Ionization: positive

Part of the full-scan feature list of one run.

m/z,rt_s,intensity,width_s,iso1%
447.135,842,4.6e1,7,-
526.445,844,5.7e1,22,-
658.533,847,8.4e1,10,-
182.966,848,4.8e1,8,-
140.997,848,3.9e1,9,-
243.893,848,3.6e1,22,-
614.504,850,6.9e1,34,-
570.479,854,4.9e1,7,-
702.551,859,3.5e1,10,-
256.272,874,6.9e1,6,-
270.287,887,9.1e1,5,-
505.199,893,4.7e1,6,-
243.890,893,4.3e1,24,-
337.283,897,1.2e2,29,-
449.278,897,8.5e1,31,-
431.266,897,6.1e1,18,33
338.293,898,3.8e1,4,-
112.019,899,4.9e1,17,-
138.983,906,6.5e1,43,-
117.965,908,5.2e1,35,-
182.968,908,5.1e1,62,-
115.968,909,1.3e2,29,-
133.979,909,4.5e1,26,-
182.969,915,5.4e1,32,-
554.197,917,3.9e1,7,-
243.892,918,6.4e1,42,-
111.021,920,1.4e2,5,-
112.019,920,7.2e1,4,-
145.961,920,3.7e1,23,-
272.287,926,1.7e2,4,-
338.351,940,2.8e2,12,29
384.357,940,2.0e2,10,-
484.420,940,7.1e1,8,33
182.965,940,4.4e1,16,-
406.343,940,4.4e1,7,-
408.940,947,6.0e1,7,-
484.411,947,4.2e1,7,-
284.303,956,1.7e2,5,-
310.317,961,1.3e2,10,-
102.091,980,3.9e1,12,-
101.073,993,1.9e2,123,-
391.294,1000,1.1e2,7,33
610.201,1006,9.4e1,9,53
536.183,1016,1.0e2,10,50
338.351,1021,1.2e2,4,-
102.131,1055,5.8e1,6,-
102.094,1056,6.7e1,9,-
226.959,1063,7.1e1,8,-
482.845,1068,1.5e2,3,-
100.511,1069,6.6e2,6,-
139.993,1069,3.6e2,4,-
117.964,1069,3.1e2,4,-
138.982,1069,2.5e2,5,-
133.980,1069,1.9e2,4,-
101.512,1069,1.4e2,5,-
101.014,1069,1.1e2,6,-
100.966,1069,1.0e2,4,-
135.978,1069,9.9e1,5,-
119.964,1069,5.9e1,4,-
115.968,1070,3.7e2,9,-
182.970,1070,2.0e2,5,-
100.016,1070,1.0e2,9,-
153.966,1070,5.2e1,9,-
137.970,1071,1.4e2,8,-
125.969,1071,9.3e1,9,-
365.806,1071,3.8e1,10,-
140.958,1072,2.1e2,10,-
108.966,1072,8.1e1,10,-
178.997,1072,5.8e1,7,-
126.973,1072,4.5e1,8,-
109.973,1072,4.1e1,9,-
299.898,1072,4.0e1,7,-
140.957,1073,1.6e2,12,-
271.901,1073,4.1e1,8,-
124.960,1073,3.8e1,5,-
270.894,1074,6.6e1,6,-
141.962,1075,4.9e2,18,-
246.870,1075,8.7e1,12,-
363.801,1075,3.6e1,10,-
248.872,1075,3.6e1,10,-
113.966,1076,4.3e2,17,-
112.962,1076,1.3e2,14,-
114.974,1076,1.2e2,18,-
145.935,1076,1.1e2,35,-
262.869,1076,6.2e1,13,-
111.974,1076,6.1e1,13,-
149.959,1076,4.4e1,15,-
158.965,1077,4.8e2,20,-
303.891,1077,1.6e2,6,-
258.887,1077,1.4e2,14,-
453.795,1077,1.1e2,10,-
408.795,1077,9.0e1,12,-
263.871,1077,6.7e1,10,-
275.896,1077,5.6e1,6,-
139.969,1077,4.9e1,7,-
136.466,1077,4.4e1,8,-
408.800,1078,9.6e1,11,-
130.971,1079,1.2e2,16,-
287.895,1079,9.7e1,15,-
159.972,1079,7.7e1,16,-
117.939,1079,7.5e1,12,-
303.886,1080,1.3e2,8,-
128.956,1080,1.2e2,21,-
301.865,1080,8.3e1,12,-
410.797,1080,5.8e1,13,-
298.865,1081,6.9e1,13,-
256.866,1081,4.5e1,11,-
443.773,1081,3.7e1,13,-
302.866,1083,6.8e1,21,-
300.874,1083,6.0e1,18,-
253.860,1084,3.8e1,8,-
258.879,1086,7.6e1,7,-
139.988,1093,4.1e1,13,-
128.956,1101,4.3e1,22,-
186.966,1112,1.2e2,13,-
186.963,1132,7.6e1,15,-
145.933,1134,4.7e1,14,-
186.975,1144,8.1e1,5,-
114.961,1151,3.5e1,21,-
145.935,1152,5.9e1,11,-
